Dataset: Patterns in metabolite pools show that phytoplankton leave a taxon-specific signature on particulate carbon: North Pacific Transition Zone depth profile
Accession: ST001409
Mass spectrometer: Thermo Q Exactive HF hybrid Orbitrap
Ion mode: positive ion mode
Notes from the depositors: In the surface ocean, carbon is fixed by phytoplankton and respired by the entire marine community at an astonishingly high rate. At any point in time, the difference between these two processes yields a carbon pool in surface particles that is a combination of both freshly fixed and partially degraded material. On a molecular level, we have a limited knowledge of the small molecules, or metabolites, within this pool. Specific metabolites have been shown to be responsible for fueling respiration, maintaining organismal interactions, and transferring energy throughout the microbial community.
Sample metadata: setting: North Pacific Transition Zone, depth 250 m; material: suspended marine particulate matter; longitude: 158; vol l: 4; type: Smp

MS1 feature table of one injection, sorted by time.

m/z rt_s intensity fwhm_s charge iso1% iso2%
423.275 117 3.5e4 9 - - -
249.123 117 3.2e4 15 - - -
152.949 117 3.1e4 21 - - -
201.113 117 2.9e4 5 - - -
226.108 117 2.8e4 10 - - -
233.140 117 2.6e4 6 - - -
188.128 118 3.5e4 7 - - -
299.161 118 3.4e4 18 - - -
167.101 118 3.2e4 15 - - -
145.097 118 3.0e4 5 - - -
115.076 119 2.6e4 9 - - -
147.055 119 2.9e4 15 - - -
123.092 120 1.5e5 506 - - -
192.160 120 1.0e5 5 - - -
143.107 120 7.6e4 5 - - -
197.122 120 6.6e4 5 - - -
328.232 120 5.1e4 13 - - -
125.096 120 4.1e4 5 - - -
193.127 120 3.9e4 5 - - -
130.061 120 2.9e4 7 - - -
279.019 120 2.8e4 10 - - -
169.108 120 2.7e4 6 - - -
305.244 121 5.2e4 5 - - -
209.129 121 3.6e4 11 - - -
136.022 121 3.4e4 10 - - -
461.139 121 2.8e4 8 - - -
301.115 122 8.8e4 5 - - -
177.113 122 7.9e4 8 - - -
174.149 122 5.1e4 4 - - -
156.138 122 4.8e4 20 - - -
185.117 122 3.9e4 8 - - -
167.107 123 7.1e4 11 - - -
368.822 123 2.9e4 13 - - -
183.113 124 3.7e4 10 - - -
176.093 125 3.8e4 16 - - -
187.079 125 3.6e4 4 - - -
149.014 125 3.0e4 10 - - -
274.057 126 3.0e4 5 - - -
373.962 127 3.3e4 25 - - -
117.103 128 7.2e4 7 - - -
453.344 128 4.9e4 9 - - -
117.091 128 4.2e4 7 - - -
366.210 128 3.5e4 8 - - -
446.865 128 3.4e4 13 - - -
402.137 129 6.1e4 5 - - -
286.165 129 5.0e4 12 - - -
145.076 129 4.9e4 99 - - -
160.133 129 4.3e4 4 - - -
234.912 129 3.9e4 114 - - -
144.077 129 3.2e4 12 - - -
177.102 129 3.1e4 10 - - -
143.058 130 7.4e4 5 - - -
136.112 130 4.4e4 29 - - -
313.044 130 3.7e4 23 - - -
135.092 130 3.5e4 13 - - -
227.538 130 2.9e4 10 - - -
323.175 130 2.7e4 9 - - -
326.844 130 1.5e5 118 - - -
339.921 130 4.2e4 24 - - -
256.300 130 3.2e4 7 - - -
155.107 131 1.2e5 13 - - -
212.164 131 8.3e4 5 - - -
230.175 131 8.3e4 5 - - -
332.186 131 4.8e4 126 - - -
190.050 131 4.6e4 17 - - -
284.295 131 3.9e4 18 - - -
89.060 131 3.4e4 10 - - -
244.264 132 7.4e4 17 - - -
120.089 132 7.0e4 16 - - -
456.885 132 5.7e4 29 - - -
92.058 132 4.8e4 9 - - -
111.081 132 4.6e4 18 - - -
153.139 132 4.4e4 37 - - -
199.181 132 4.4e4 26 - - -
190.134 132 3.7e4 13 - - -
318.170 132 3.5e4 17 - - -
147.092 132 3.4e4 15 - - -
245.150 132 3.3e4 7 - - -
192.138 132 3.1e4 7 - - -
127.076 133 8.8e4 15 - - -
172.097 133 7.2e4 15 - - -
288.144 133 4.4e4 28 - - -
132.081 133 4.2e4 9 - - -
222.053 134 1.5e5 5 - - -
129.070 134 1.0e5 13 - - -
272.150 134 4.4e4 17 - - -
149.108 134 3.9e4 10 - - -
117.070 135 1.2e5 19 - - -
126.091 135 1.1e5 17 - - -
121.065 135 1.0e5 14 - - -
246.170 135 1.0e5 14 - - -
95.050 135 5.0e4 8 - - -
147.977 136 3.8e4 109 - - -
138.103 137 1.2e5 17 - - -
164.082 137 1.1e5 20 - - -
165.102 137 1.0e5 430 - - -
181.108 137 1.0e5 23 - - -
135.081 137 8.3e4 14 - - -
209.129 137 6.8e4 19 - - -
191.118 137 6.4e4 20 - - -
142.123 137 6.0e4 17 - - -
238.119 137 6.0e4 5 - - -
114.055 137 5.6e4 119 - - -
107.050 137 5.3e4 64 - - -
139.075 137 5.2e4 21 - - -
136.022 137 4.9e4 161 - - -
244.133 137 4.8e4 82 - - -
147.055 137 4.8e4 12 - - -
259.255 138 1.3e5 5 - - -
148.087 138 1.3e5 15 - - -
154.097 138 1.2e5 26 - - -
95.086 138 1.1e5 15 - - -
137.071 138 1.0e5 21 - - -
284.197 138 1.0e5 5 - - -
167.082 138 9.7e4 19 - - -
232.119 138 9.2e4 8 - - -
134.071 138 9.2e4 24 - - -
178.097 138 9.2e4 127 - - -
180.113 138 8.9e4 15 - - -
198.149 138 8.5e4 4 - - -
205.109 138 8.4e4 20 - - -
190.098 138 8.2e4 23 - - -
162.103 138 8.1e4 134 - - -
176.082 138 8.1e4 9 - - -
156.102 138 7.8e4 10 - - -
231.124 138 7.5e4 16 - - -
318.191 138 7.3e4 15 - - -
175.098 138 7.2e4 26 - - -
246.134 138 7.1e4 23 - - -
170.129 138 7.0e4 25 - - -
169.086 138 6.7e4 7 - - -
150.066 138 6.6e4 22 - - -
362.217 138 6.5e4 4 - - -
216.124 138 6.4e4 18 - - -
245.139 138 6.0e4 5 - - -
192.113 138 5.8e4 144 - - -
163.087 138 5.5e4 52 - - -
152.107 138 5.4e4 14 - - -
204.124 138 5.4e4 35 - - -
244.119 138 5.3e4 66 - - -
149.071 138 5.2e4 25 - - -
219.124 138 5.2e4 21 - - -
174.113 138 5.1e4 5 - - -
152.071 138 5.1e4 27 - - -
226.108 138 4.9e4 16 - - -
109.065 138 4.9e4 13 - - -
281.186 138 4.9e4 10 - - -
126.055 138 4.9e4 46 - - -
225.123 138 4.8e4 37 - - -
302.139 138 4.8e4 37 - - -
211.108 138 4.4e4 14 - - -
206.129 138 4.4e4 25 - - -
184.133 138 4.2e4 5 - - -
208.108 138 4.1e4 18 - - -
183.114 138 4.1e4 10 - - -
169.108 138 3.6e4 18 - - -
174.103 138 3.6e4 10 - - -
105.070 139 1.5e5 15 - - -
300.181 139 1.4e5 6 - - -
82.066 139 1.3e5 59 - - -
189.113 139 1.2e5 22 - - -
191.093 139 1.1e5 7 - - -
173.129 139 1.1e5 5 - - -
380.174 139 1.1e5 10 - - -
280.155 139 1.1e5 4 - - -
193.109 139 9.3e4 15 - - -
166.109 139 9.1e4 5 - - -
154.080 139 8.8e4 8 - - -
120.081 139 8.6e4 32 - - -
93.070 139 8.4e4 15 - - -
197.122 139 7.7e4 5 - - -
329.280 139 7.2e4 15 - - -
210.113 139 6.5e4 28 - - -
230.103 139 6.4e4 5 - - -
178.086 139 6.1e4 5 - - -
263.175 139 5.9e4 24 - - -
170.092 139 5.8e4 26 - - -
242.284 139 5.6e4 11 - - -
265.143 139 5.6e4 33 - - -
106.066 139 5.5e4 24 - - -
191.129 139 5.3e4 15 - - -
312.193 139 5.2e4 10 - - -
150.091 139 4.8e4 231 - - -
196.097 139 4.7e4 7 - - -
130.061 139 4.4e4 11 - - -
268.155 139 4.3e4 5 - - -
113.084 139 4.1e4 64 - - -
176.093 139 4.0e4 38 - - -
234.134 139 3.7e4 10 - - -
299.161 139 3.5e4 12 - - -
142.086 140 1.3e5 416 - - -
187.004 140 1.2e5 7 - - -
84.056 140 9.8e4 6 - - -
280.176 140 9.1e4 5 - - -
129.077 140 8.1e4 61 - - -
139.098 140 6.6e4 33 - - -
218.104 140 4.9e4 12 - - -
136.112 140 4.5e4 40 - - -
245.165 140 4.4e4 50 - - -
156.077 140 1.3e5 218 - - -
